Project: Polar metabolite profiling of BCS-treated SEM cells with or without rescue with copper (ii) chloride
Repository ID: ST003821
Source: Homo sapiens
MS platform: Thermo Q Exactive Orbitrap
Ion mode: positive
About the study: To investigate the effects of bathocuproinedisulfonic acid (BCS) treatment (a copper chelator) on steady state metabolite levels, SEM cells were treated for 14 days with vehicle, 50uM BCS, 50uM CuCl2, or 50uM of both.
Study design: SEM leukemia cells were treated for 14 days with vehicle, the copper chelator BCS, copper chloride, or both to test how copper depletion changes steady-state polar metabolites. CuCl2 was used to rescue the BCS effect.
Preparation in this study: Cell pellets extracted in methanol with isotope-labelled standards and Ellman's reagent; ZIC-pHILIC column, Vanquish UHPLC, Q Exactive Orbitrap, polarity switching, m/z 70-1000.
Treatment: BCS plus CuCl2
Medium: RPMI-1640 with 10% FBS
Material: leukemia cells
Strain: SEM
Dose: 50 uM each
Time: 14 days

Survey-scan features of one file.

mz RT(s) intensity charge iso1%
462.146 1134 8.7e4 - -
183.102 1134 7.0e4 - -
608.776 1136 1.1e5 - -
692.778 1136 1.0e5 - -
652.764 1136 9.1e4 - -
714.762 1136 9.0e4 - -
480.855 1136 8.5e4 - -
228.232 1136 7.1e4 - -
356.855 1137 6.9e5 - -
396.846 1137 5.2e5 - -
462.819 1137 3.6e5 - -
502.812 1137 1.8e5 - -
568.782 1137 1.8e5 - -
269.099 1137 1.6e5 - -
418.855 1137 1.5e5 - -
268.902 1137 1.3e5 - -
440.837 1137 1.2e5 - -
630.780 1137 1.1e5 - -
84.911 1137 9.8e4 - -
524.819 1137 9.7e4 - -
608.802 1137 9.4e4 - -
674.741 1137 8.8e4 - -
546.804 1137 8.6e4 - -
670.800 1137 8.5e4 - -
502.838 1137 8.4e4 - -
648.817 1137 8.2e4 - -
144.921 1137 6.9e4 - -
334.873 1139 2.1e5 - -
90.091 1139 1.9e5 - -
224.912 1139 1.7e5 - -
584.756 1139 1.5e5 - -
112.087 1139 1.2e5 - -
312.891 1139 1.2e5 - -
518.786 1139 1.1e5 - -
292.882 1139 9.2e4 - -
228.909 1139 8.6e4 - -
186.918 1139 8.3e4 - -
252.997 1139 7.3e4 - -
172.170 1139 7.1e4 - -
372.828 1140 4.4e5 - -
412.821 1140 3.5e5 - -
478.793 1140 2.4e5 - -
251.185 1140 1.9e5 - -
350.847 1140 1.5e5 - -
152.128 1140 1.3e5 - -
151.112 1140 1.1e5 - -
456.811 1140 1.1e5 - -
167.107 1140 1.1e5 - -
153.091 1140 1.1e5 - -
196.938 1140 9.8e4 - -
144.933 1140 7.9e4 - -
125.096 1140 7.4e4 - -
496.830 1140 7.1e4 - -
109.101 1140 7.0e4 - -
144.922 1140 6.5e4 - -
215.164 1140 6.4e4 - -
306.857 1142 8.1e5 - -
428.794 1142 2.4e5 - -
494.767 1142 1.7e5 - -
268.863 1142 1.4e5 - -
308.855 1142 1.2e5 - -
472.785 1142 1.0e5 - -
328.865 1142 8.7e4 - -
178.873 1144 7.9e5 - -
200.894 1144 7.9e5 - -
322.831 1144 6.7e5 - -
388.802 1144 3.4e5 - -
444.769 1144 1.8e5 - -
510.741 1144 1.7e5 - -
324.829 1144 1.5e5 - -
366.820 1144 1.5e5 - -
202.892 1144 1.4e5 - -
156.945 1144 1.2e5 - -
450.803 1144 7.8e4 - -
244.883 1144 7.4e4 - -
142.086 1144 7.3e4 - -
211.097 1144 7.2e4 - -
284.837 1145 2.9e5 - -
404.776 1145 2.5e5 - -
80.954 1145 1.5e5 - -
526.716 1145 1.4e5 - -
466.777 1145 1.1e5 - -
504.734 1145 1.0e5 - -
628.730 1145 9.3e4 - -
160.908 1145 8.7e4 - -
566.731 1145 8.1e4 - -
528.778 1145 7.9e4 - -
406.774 1145 7.8e4 - -
590.777 1145 7.0e4 - -
462.742 1145 6.6e4 - -
211.169 1145 6.4e4 - -
338.805 1147 5.4e5 - -
420.750 1147 2.5e5 - -
382.794 1147 2.0e5 - -
340.803 1147 1.6e5 - -
460.744 1147 1.5e5 - -
542.691 1147 1.1e5 - -
482.751 1147 1.1e5 - -
422.748 1147 9.2e4 - -
444.794 1147 8.5e4 - -
344.838 1147 8.5e4 - -
666.688 1147 7.7e4 - -
238.891 1147 6.7e4 - -
130.086 1147 6.3e4 - -
476.717 1148 1.3e5 - -
520.708 1148 1.2e5 - -
544.753 1148 1.2e5 - -
644.705 1148 1.1e5 - -
582.705 1148 9.5e4 - -
682.657 1148 9.4e4 - -
744.661 1148 9.3e4 - -
606.752 1148 8.5e4 - -
212.912 1148 8.5e4 - -
766.640 1148 7.3e4 - -
620.660 1148 6.7e4 - -
282.146 1148 6.5e4 - -
176.882 1150 1.1e5 - -
160.894 1150 9.4e4 - -
436.724 1151 2.5e5 - -
560.723 1151 1.9e5 - -
360.813 1151 1.8e5 - -
176.867 1151 1.6e5 - -
782.613 1151 7.5e4 - -
233.175 1151 7.1e4 - -
354.779 1153 6.5e5 - -
180.871 1153 3.7e5 - -
398.768 1153 3.1e5 - -
356.777 1153 2.3e5 - -
260.857 1153 2.3e5 - -
660.679 1153 2.0e5 - -
460.769 1153 1.9e5 - -
218.866 1153 1.8e5 - -
176.869 1153 1.6e5 - -
498.725 1153 1.4e5 - -
598.681 1153 1.3e5 1 49
760.630 1153 1.3e5 - -
400.766 1153 1.2e5 - -
254.865 1153 1.2e5 - -
558.661 1153 1.1e5 - -
574.635 1153 9.3e4 - -
562.721 1153 9.1e4 - -
800.588 1153 7.6e4 - -
302.809 1153 7.4e4 - -
648.654 1153 6.7e4 1 53
330.008 1153 6.2e4 - -
276.831 1154 5.5e5 - -
376.786 1154 4.3e5 - -
138.919 1154 2.8e5 - -
452.698 1154 1.4e5 - -
438.722 1154 1.3e5 - -
338.830 1154 1.3e5 - -
662.678 1154 1.2e5 - -
698.632 1154 1.1e5 - -
478.741 1154 1.1e5 - -
492.691 1154 1.1e5 - -
640.695 1154 9.3e4 - -
624.720 1154 8.3e4 - -
700.631 1154 7.9e4 - -
454.696 1154 7.5e4 - -
762.629 1154 7.3e4 - -
237.169 1154 7.1e4 - -
736.590 1154 6.8e4 - -
129.139 1156 6.9e5 - -
232.841 1156 6.7e5 - -
316.784 1156 5.8e5 - -
370.752 1156 4.8e5 - -
414.742 1156 3.1e5 - -
172.919 1156 2.3e5 - -
234.840 1156 2.1e5 - -
243.980 1156 1.6e5 - -
205.086 1156 1.5e5 - -
176.883 1156 1.5e5 - -
278.829 1156 1.4e5 - -
378.784 1156 1.4e5 - -
252.049 1156 1.1e5 - -
429.238 1156 1.0e5 - -
438.787 1156 7.6e4 - -
538.681 1156 6.8e4 - -
421.172 1156 6.8e4 - -
94.933 1156 6.6e4 - -
176.886 1156 6.3e4 - -
476.743 1157 2.3e5 - -
372.750 1157 2.2e5 - -
638.696 1157 1.9e5 - -
416.740 1157 1.2e5 - -
678.648 1157 1.0e5 1 50
636.634 1157 8.1e4 - -
318.782 1157 7.9e4 - -
190.050 1157 7.2e4 - -
217.107 1157 7.1e4 - -
198.923 1157 7.0e4 - -
234.865 1157 6.4e4 - -
576.698 1159 1.8e5 - -
514.699 1159 1.6e5 - -
622.721 1159 1.5e5 - -
676.649 1159 1.3e5 - -
94.931 1159 1.1e5 - -
536.683 1159 1.1e5 - -
798.588 1159 1.1e5 - -
614.651 1159 1.0e5 - -
327.077 1159 7.7e4 - -
538.744 1159 7.5e4 - -
776.604 1159 7.4e4 - -
516.697 1159 6.9e4 - -
898.546 1159 6.9e4 - -
500.723 1159 6.7e4 - -
578.696 1160 8.7e4 - -
494.689 1160 6.7e4 - -
228.885 1162 7.7e4 - -
860.588 1162 6.5e4 - -
552.656 1162 6.3e4 - -
168.123 1163 9.5e4 - -
79.021 1165 1.1e5 - -
251.054 1165 8.5e4 - -
460.203 1165 6.5e4 - -
107.070 1166 9.6e4 - -
127.075 1169 6.9e4 - -
170.118 1171 7.3e4 - -
169.086 1172 7.5e4 - -
322.831 1179 2.5e5 - -
388.803 1179 8.7e4 - -
266.866 1180 3.1e5 - -
306.857 1180 1.5e5 - -
234.923 1180 6.3e4 - -
312.900 1183 1.2e5 - -
202.918 1183 7.0e4 - -
184.920 1185 1.3e5 - -
239.148 1185 9.1e4 - -
174.205 1186 1.3e5 - -
383.216 1186 6.4e4 - -
250.891 1188 1.7e5 - -
290.884 1190 1.2e5 - -
143.107 1190 1.2e5 - -
120.024 1191 1.8e5 - -
390.876 1191 1.3e5 - -
173.117 1191 6.8e4 - -
194.118 1193 2.1e5 - -
244.190 1193 1.8e5 - -
378.872 1194 9.4e4 - -
274.910 1194 6.9e4 - -
214.091 1196 2.3e5 - -
123.040 1196 2.2e5 - -
141.051 1196 1.6e5 - -
274.944 1196 1.2e5 - -
177.160 1196 1.1e5 - -
195.088 1196 1.1e5 - -
130.050 1196 9.7e4 - -
241.154 1196 8.3e4 - -
102.128 1197 3.4e5 - -
239.139 1197 2.6e5 1 17
154.044 1197 2.0e5 - -
138.091 1197 1.8e5 - -
270.148 1197 1.5e5 - -
234.918 1197 1.1e5 - -
137.050 1197 7.6e4 - -
375.936 1197 7.2e4 - -
218.949 1197 7.1e4 - -
449.336 1197 6.7e4 - -
216.011 1197 6.6e4 - -
193.134 1197 6.5e4 - -
296.925 1199 1.6e5 - -
102.055 1199 1.3e5 - -
139.018 1199 9.9e4 - -
274.994 1199 8.5e4 - -
175.119 1199 6.5e4 - -
1060.641 1705 1.6e5 - -
1044.615 1707 6.8e4 - -
1043.612 1711 7.4e4 - -
1061.644 1711 1.4e5 1 47
